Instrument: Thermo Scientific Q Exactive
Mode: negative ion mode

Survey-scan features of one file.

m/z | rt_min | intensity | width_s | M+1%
91.957 | 1.18 | 1.5e5 | 5 | -
479.070 | 1.18 | 1.5e5 | 3 | -
352.213 | 1.18 | 1.3e5 | 6 | -
317.072 | 1.18 | 1.3e5 | 5 | -
669.163 | 1.18 | 1.3e5 | 4 | -
426.291 | 1.18 | 1.2e5 | 5 | -
455.318 | 1.18 | 1.1e5 | 6 | -
435.063 | 1.18 | 1.1e5 | 4 | -
404.150 | 1.18 | 1.0e5 | 3 | -
433.012 | 1.19 | 3.4e5 | 6 | -
415.307 | 1.19 | 3.1e5 | 6 | 30
357.014 | 1.19 | 2.6e5 | 7 | -
390.544 | 1.19 | 2.5e5 | 5 | -
762.508 | 1.19 | 2.5e5 | 3 | -
420.331 | 1.19 | 2.2e5 | 7 | -
764.524 | 1.19 | 1.9e5 | 3 | -
838.560 | 1.19 | 1.6e5 | 3 | -
461.312 | 1.19 | 1.6e5 | 3 | -
413.291 | 1.19 | 1.2e5 | 5 | -
639.501 | 1.19 | 1.2e5 | 4 | -
243.070 | 1.19 | 1.1e5 | 3 | -
372.275 | 1.19 | 1.1e5 | 3 | -
405.286 | 1.20 | 2.5e5 | 4 | -
738.508 | 1.20 | 2.3e5 | 3 | 67
432.221 | 1.20 | 2.1e5 | 3 | -
205.160 | 1.20 | 1.9e5 | 7 | -
365.342 | 1.20 | 1.6e5 | 3 | -
249.150 | 1.20 | 1.6e5 | 7 | -
367.358 | 1.20 | 1.6e5 | 4 | -
321.174 | 1.21 | 3.2e5 | 3 | -
315.058 | 1.21 | 2.8e5 | 6 | -
309.280 | 1.21 | 2.4e5 | 3 | -
375.025 | 1.21 | 2.1e5 | 6 | -
239.178 | 1.21 | 2.0e5 | 7 | -
377.004 | 1.22 | 3.1e5 | 3 | -
297.280 | 1.22 | 2.7e5 | 3 | -
358.994 | 1.22 | 2.4e5 | 5 | -
343.286 | 1.22 | 2.3e5 | 2 | -
410.801 | 1.22 | 1.7e5 | 5 | -
215.967 | 1.22 | 1.4e5 | 10 | -
294.982 | 1.22 | 1.1e5 | 3 | -
282.995 | 1.22 | 1.1e5 | 6 | -
356.190 | 1.23 | 3.6e5 | 2 | -
339.291 | 1.23 | 2.7e5 | 3 | -
205.049 | 1.23 | 1.7e5 | 8 | -
411.335 | 1.23 | 1.6e5 | 4 | -
363.202 | 1.23 | 1.6e5 | 7 | -
433.050 | 1.23 | 1.6e5 | 6 | -
226.007 | 1.23 | 1.4e5 | 11 | -
237.150 | 1.23 | 1.4e5 | 5 | -
285.171 | 1.23 | 1.1e5 | 7 | -
225.113 | 1.23 | 9.1e4 | 11 | -
315.254 | 1.24 | 3.1e5 | 3 | -
375.035 | 1.24 | 2.7e5 | 2 | -
328.159 | 1.24 | 2.7e5 | 2 | -
354.175 | 1.24 | 2.7e5 | 2 | -
221.155 | 1.24 | 2.7e5 | 11 | -
241.217 | 1.24 | 2.6e5 | 3 | -
253.217 | 1.24 | 2.6e5 | 3 | -
578.346 | 1.24 | 2.4e5 | 2 | -
295.228 | 1.24 | 2.3e5 | 2 | -
447.134 | 1.24 | 2.2e5 | 2 | -
307.195 | 1.24 | 2.1e5 | 2 | -
320.169 | 1.24 | 2.0e5 | 3 | -
355.285 | 1.24 | 1.8e5 | 2 | -
357.192 | 1.24 | 1.8e5 | 5 | -
280.094 | 1.24 | 1.6e5 | 11 | -
313.275 | 1.24 | 1.5e5 | 3 | -
389.218 | 1.24 | 1.4e5 | 11 | -
206.057 | 1.24 | 1.3e5 | 17 | -
345.192 | 1.24 | 9.6e4 | 5 | -
213.150 | 1.25 | 3.4e5 | 8 | -
333.156 | 1.25 | 3.2e5 | 9 | -
272.169 | 1.25 | 3.0e5 | 3 | -
313.239 | 1.25 | 3.0e5 | 3 | -
236.105 | 1.25 | 2.7e5 | 5 | -
239.129 | 1.25 | 2.5e5 | 10 | -
286.185 | 1.25 | 2.3e5 | 3 | -
285.207 | 1.25 | 2.3e5 | 6 | -
347.171 | 1.25 | 2.2e5 | 10 | -
311.223 | 1.25 | 2.0e5 | 3 | -
195.139 | 1.25 | 2.0e5 | 7 | -
480.310 | 1.25 | 1.9e5 | 2 | -
391.198 | 1.25 | 1.9e5 | 7 | -
257.176 | 1.25 | 1.9e5 | 3 | -
235.170 | 1.25 | 1.8e5 | 3 | -
241.108 | 1.25 | 1.7e5 | 15 | -
253.145 | 1.25 | 1.7e5 | 13 | -
285.134 | 1.25 | 1.6e5 | 11 | -
283.192 | 1.25 | 1.4e5 | 6 | -
373.187 | 1.25 | 1.4e5 | 11 | -
229.144 | 1.25 | 1.3e5 | 14 | -
187.134 | 1.25 | 1.2e5 | 7 | -
405.213 | 1.25 | 1.2e5 | 14 | -
271.192 | 1.25 | 1.2e5 | 3 | -
365.182 | 1.25 | 1.1e5 | 9 | -
155.108 | 1.25 | 1.1e5 | 13 | -
369.301 | 1.25 | 1.1e5 | 2 | -
344.154 | 1.25 | 1.1e5 | 2 | -
431.229 | 1.25 | 8.8e4 | 3 | -
